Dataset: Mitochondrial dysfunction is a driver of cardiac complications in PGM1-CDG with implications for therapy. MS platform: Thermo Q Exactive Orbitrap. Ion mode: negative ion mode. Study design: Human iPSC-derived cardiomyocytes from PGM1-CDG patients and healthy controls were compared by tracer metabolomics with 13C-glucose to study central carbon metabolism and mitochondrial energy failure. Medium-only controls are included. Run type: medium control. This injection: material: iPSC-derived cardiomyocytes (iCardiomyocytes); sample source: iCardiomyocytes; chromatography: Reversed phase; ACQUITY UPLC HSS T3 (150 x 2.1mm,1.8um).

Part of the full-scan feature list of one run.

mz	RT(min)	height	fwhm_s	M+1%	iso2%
116.929	5.81	1.2e7	12	-	-
119.035	5.82	4.4e6	8	-	-
341.031	5.89	9.2e5	6	14	-
164.072	5.90	6.3e6	6	10	-
246.075	5.90	6.2e5	6	13	-
340.033	5.90	3.7e5	6	-	-
119.035	5.96	4.4e6	6	-	-
155.002	5.98	4.2e6	21	-	-
221.958	5.99	2.9e6	167	-	-
222.956	5.99	6.6e5	151	-	-
447.902	5.99	4.3e5	149	-	-
448.900	5.99	4.1e5	135	-	-
119.035	6.05	4.5e6	10	-	-
155.002	6.07	4.7e6	8	-	-
271.940	6.07	3.6e6	44	-	-
127.001	6.07	2.9e6	97	-	-
177.968	6.07	1.9e6	159	-	-
208.950	6.13	3.2e6	28	-	-
156.103	6.13	2.9e6	28	-	-
115.921	6.16	2.9e6	6	-	-
116.929	6.18	1.3e7	4	-	-
155.002	6.22	4.7e6	4	-	-
302.963	6.26	1.3e6	157	-	-
304.958	6.26	4.6e5	154	-	-
119.035	6.29	4.3e6	3	-	-
155.002	6.31	4.8e6	5	-	-
119.035	6.37	4.5e6	4	-	-
119.035	6.40	4.2e6	5	-	-
176.950	6.41	3.7e5	147	-	-
257.925	6.42	5.7e5	134	-	-
146.046	6.46	8.7e6	4	-	-
146.046	6.50	1.1e7	8	6	1
168.028	6.50	8.6e5	12	-	-
228.049	6.50	6.6e5	12	-	-
261.986	6.50	6.1e5	11	-	-
262.984	6.51	9.8e5	10	-	-
102.056	6.51	8.0e5	15	-	-
119.035	6.51	5.0e6	6	-	-
155.002	6.53	5.7e6	15	-	-
119.035	6.61	4.5e6	12	-	-
211.919	6.68	4.3e5	159	-	-
220.960	6.69	1.7e6	164	-	-
174.955	6.69	9.2e5	164	-	-
132.067	6.77	5.1e5	174	-	-
155.002	6.78	6.9e6	18	-	-
114.056	6.78	2.3e6	174	-	-
119.035	6.80	4.7e6	4	-	-
155.002	6.90	6.9e6	9	-	-
308.171	6.90	4.5e5	123	-	-
184.896	6.93	7.6e5	159	-	-
119.035	6.95	5.5e6	13	-	-
132.030	7.03	6.4e6	15	5	-
132.030	7.08	6.4e6	10	-	-
214.033	7.08	6.4e5	24	-	-
247.971	7.08	3.8e5	23	-	-
248.969	7.09	5.7e5	23	-	-
98.061	7.09	5.4e5	171	-	-
115.921	7.10	4.5e6	69	-	-
119.035	7.10	4.2e6	3	-	-
140.986	7.10	7.2e5	153	-	-
156.103	7.14	3.4e6	155	-	-
308.207	7.14	3.7e5	162	-	-
119.035	7.17	5.2e6	9	-	-
303.961	7.30	1.9e6	160	-	-
202.987	7.30	5.6e5	171	-	-
354.176	7.30	5.2e5	166	-	-
183.898	7.30	4.3e5	129	-	-
119.035	7.33	4.7e6	8	-	-
155.002	7.37	8.3e6	22	-	-
271.940	7.39	4.8e6	122	-	-
353.943	7.39	8.3e5	150	-	-
384.966	7.44	4.1e5	156	-	-
119.035	7.48	5.4e6	8	-	-
316.121	7.48	6.5e5	186	-	-
155.002	7.50	8.6e6	3	-	-
322.186	7.54	2.2e6	182	16	-
262.166	7.54	1.5e6	165	14	-
280.176	7.54	7.3e5	148	-	-
155.002	7.56	9.4e6	6	-	-
72.993	7.56	4.9e5	123	-	-
176.093	7.56	4.8e5	347	-	-
208.950	7.58	4.9e6	87	-	-
140.108	7.62	2.5e6	186	9	-
155.002	7.64	9.3e6	2	-	-
385.963	7.64	4.3e5	155	-	-
306.192	7.65	5.5e5	164	-	-
318.979	7.75	7.0e5	101	-	-
155.002	7.78	1.0e7	10	-	-
318.973	7.78	2.1e6	137	-	-
212.910	7.78	1.2e6	96	-	-
290.953	7.78	1.1e6	119	-	-
175.962	7.78	6.3e5	113	-	-
174.947	7.78	4.7e5	95	-	-
317.976	7.79	8.1e6	124	-	-
89.926	7.79	4.9e5	161	-	-
186.885	7.79	4.6e5	112	-	-
435.946	7.79	4.6e5	129	-	-
214.906	7.79	4.4e5	100	-	-
399.979	7.86	1.4e6	94	-	-
398.982	7.86	1.2e6	101	-	-
235.978	7.86	2.3e6	181	-	-
237.974	7.86	8.8e5	178	-	-
218.981	7.86	6.8e5	66	-	-
294.913	7.86	4.0e5	75	-	-
481.983	7.86	3.9e5	66	-	-
221.955	7.88	4.5e5	105	-	-
300.127	7.89	2.5e6	111	11	-
213.908	7.89	2.2e6	114	-	-
270.942	7.89	9.5e5	141	-	-
401.130	7.89	7.0e5	71	-	-
234.135	7.89	4.5e5	134	-	-
161.894	7.89	3.7e5	76	-	-
237.871	7.90	4.9e5	66	-	-
208.950	7.93	5.5e6	38	5	-
127.001	7.93	4.6e6	122	-	-
218.140	7.93	2.1e6	123	-	-
94.981	7.93	2.0e6	81	-	-
89.024	7.93	1.8e6	138	-	-
145.062	7.93	1.5e6	91	-	-
156.991	7.93	9.5e5	79	-	-
295.911	7.93	7.1e5	90	-	-
156.001	7.93	6.1e5	88	-	-
283.028	7.93	5.3e5	77	-	-
99.006	7.93	4.6e5	70	-	-
155.002	7.94	1.1e7	18	2	4
223.020	7.94	3.2e6	73	-	-
238.969	7.94	2.1e6	180	-	-
174.114	7.94	1.1e6	114	-	-
240.871	7.94	7.9e5	58	-	-
280.168	7.94	7.0e5	58	-	-
171.028	7.94	5.2e5	63	-	-
159.122	7.95	5.6e5	56	-	-
355.931	7.95	4.3e5	71	-	-
168.067	7.96	4.0e5	155	-	-
117.929	7.98	3.7e6	89	-	-
237.971	7.98	6.4e5	169	-	-
130.087	7.98	5.4e5	75	-	-
118.927	7.99	9.4e5	111	-	-
305.022	7.99	8.2e5	69	-	-
335.078	7.99	7.7e5	58	-	-
240.968	7.99	4.8e5	175	-	-
103.040	8.00	6.9e6	66	4	-
217.003	8.00	5.1e6	116	-	-
178.973	8.00	2.5e6	69	-	-
142.020	8.00	1.7e6	83	-	-
171.030	8.00	4.8e5	51	-	-
260.975	8.00	4.6e5	56	-	-
169.017	8.01	3.7e5	51	-	-
158.119	8.03	6.9e6	70	-	-
316.978	8.03	5.9e6	132	-	-
185.043	8.03	2.5e6	44	7	-
201.025	8.03	2.1e6	93	-	-
114.934	8.03	1.8e6	111	-	-
169.012	8.03	1.2e6	39	-	-
172.958	8.03	1.1e6	72	-	-
240.121	8.03	8.6e5	52	-	-
207.952	8.03	8.1e5	145	-	-
219.979	8.03	6.3e5	69	-	-
209.004	8.03	5.5e5	98	-	-
236.979	8.03	5.2e5	148	-	-
238.870	8.03	5.0e5	58	-	-
400.977	8.03	4.8e5	95	-	-
234.872	8.03	4.8e5	48	-	-
159.894	8.04	5.9e5	85	-	-
115.921	8.06	8.4e6	49	-	-
119.035	8.06	6.4e6	28	-	-
87.009	8.06	3.1e6	63	-	-
299.005	8.08	8.2e5	81	-	-
334.080	8.08	4.5e5	52	-	-
317.981	8.09	4.4e5	122	-	-
187.885	8.10	6.4e5	3	-	-
162.894	8.11	8.5e5	83	-	-
160.893	8.11	5.9e5	76	-	-
156.895	8.11	5.8e5	72	-	-
130.944	8.13	3.5e6	51	-	-
96.970	8.15	8.9e6	81	-	-
291.988	8.15	4.0e5	98	-	-
117.929	8.16	3.5e6	33	-	-
99.926	8.19	1.4e6	133	-	-
130.944	8.20	3.6e6	15	-	-
144.967	8.21	4.3e5	26	-	-
375.935	8.21	4.0e5	24	-	-
187.885	8.23	3.9e6	6	-	-
292.934	8.23	8.3e5	28	-	-
119.035	8.25	5.3e6	12	-	-
118.970	8.25	1.2e6	37	-	-
184.906	8.26	9.3e5	32	-	-
211.929	8.27	8.7e6	15	-	-
165.837	8.27	6.2e6	6	-	-
187.885	8.27	5.4e6	3	-	-
213.926	8.27	3.0e6	41	-	-
293.932	8.27	2.8e6	29	-	-
298.142	8.27	2.5e6	50	13	-
295.929	8.27	9.0e5	28	-	-
160.999	8.27	6.4e5	23	-	-
125.892	8.27	4.6e5	26	-	-
134.895	8.30	7.9e6	9	-	-
212.928	8.30	9.7e5	11	-	-
116.972	8.31	3.4e6	38	-	-
132.954	8.31	8.7e5	39	-	-
